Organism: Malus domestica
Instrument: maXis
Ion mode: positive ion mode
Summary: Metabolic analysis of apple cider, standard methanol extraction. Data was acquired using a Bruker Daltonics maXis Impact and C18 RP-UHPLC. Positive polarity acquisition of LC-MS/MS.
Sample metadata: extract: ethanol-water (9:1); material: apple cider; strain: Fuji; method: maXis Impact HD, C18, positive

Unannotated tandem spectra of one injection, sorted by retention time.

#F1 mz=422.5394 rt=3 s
mz,intensity
205.0326,16
167.0226,45
149.0114,100
131.0011,58

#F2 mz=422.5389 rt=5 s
mz,intensity
393.9623,16
167.0232,44
149.0104,100
131.0023,56
98.9776,19

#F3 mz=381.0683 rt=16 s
mz,intensity
381.0697,41
239.0355,9
205.0607,20
203.0461,100
202.0539,87
201.0456,81
200.0370,42
192.0416,33
191.0334,17
173.0234,7
171.0387,19
170.0287,9
165.0368,9
164.0304,6
162.0302,8
161.0253,7
156.0313,37
155.0231,13
150.0324,11
138.0318,9
129.0278,10
128.0189,7

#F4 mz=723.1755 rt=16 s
mz,intensity
383.0729,11
382.0720,13
381.0685,100

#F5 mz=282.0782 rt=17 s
mz,intensity
241.0710,41
223.0596,69
221.0473,20
205.0491,18
203.0347,29
194.0656,100
193.0588,27
192.0504,18
185.0245,33
175.0400,27
173.0248,68
163.0481,26
161.0259,30
157.0317,26
155.0152,23
148.0432,35
145.0366,21
143.0152,20
127.0364,28
124.0326,20
119.0155,19
85.0271,21

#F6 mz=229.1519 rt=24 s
mz,intensity
229.1523,91
182.0243,9
170.0805,5
152.9989,2
143.0880,7
142.0845,100
124.0746,7
116.0680,4
114.0891,2
114.0532,10
98.0622,3
96.0796,6
70.0654,15

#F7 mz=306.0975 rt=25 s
mz,intensity
289.0680,6
247.0571,12
243.0620,3
230.0511,5
229.0471,25
205.0470,15
201.0531,14
186.0561,8
178.0563,3
177.0522,25
173.0559,4
163.0377,19
161.0572,3
149.0575,5
146.0441,4
145.0489,9
144.0462,100
127.0402,12
126.0356,50
111.0064,12
99.0246,6
85.0287,3

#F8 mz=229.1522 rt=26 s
mz,intensity
229.1524,100
183.0299,6
182.0253,39
168.0742,5
167.0648,5
164.0152,9
154.9412,5
152.9966,7
143.0895,10
142.0851,95
128.9875,5
128.0192,6
124.0721,12
116.9812,7
114.0530,10
98.9737,9
96.0785,5
70.0658,13

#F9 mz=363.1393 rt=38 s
mz,intensity
361.1424,4
305.0947,14
304.0924,100
304.0423,4
279.1154,7
278.1113,40
278.0743,4
262.9977,4
261.1047,6
260.1015,29
232.1013,5
231.0729,4
219.0229,4
203.0516,36
202.0435,4
201.0538,5
185.0412,7
183.0984,6
176.0693,6
158.9933,4
150.0565,4
86.0353,7

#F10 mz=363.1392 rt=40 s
mz,intensity
305.0945,18
304.0917,100
278.1122,39
276.0945,7
261.1081,6
260.1026,27
239.0443,9
233.0900,4
232.1071,12
219.0165,8
205.0968,5
205.0675,7
203.0516,45
201.0045,6
200.0443,6
185.0418,9
183.0958,13
176.0695,4
149.0096,5
113.0729,6
86.0345,10
85.0273,5

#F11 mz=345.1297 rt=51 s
mz,intensity
345.1314,100
327.1213,29
303.1272,8
302.1243,45
284.1130,33
277.1294,5
260.1193,7
259.1203,29
257.0995,5
246.1353,8
242.0923,9
232.1104,8
231.0771,9
195.0740,9
194.0688,14
185.1158,66
151.0591,8
150.0522,6
134.0600,10
133.0479,5
132.0428,20
111.0570,5

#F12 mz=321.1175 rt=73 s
mz,intensity
261.0402,14
233.0463,8
231.0309,10
206.9933,10
205.0130,16
198.0466,8
187.0035,9
177.0187,13
176.9817,7
174.9850,5
170.9931,5
164.9844,100
162.9907,12
161.0239,7
159.0052,6
150.9706,8
148.9891,19
141.0182,5
134.9753,10
130.9995,6
116.9631,9
113.0202,5
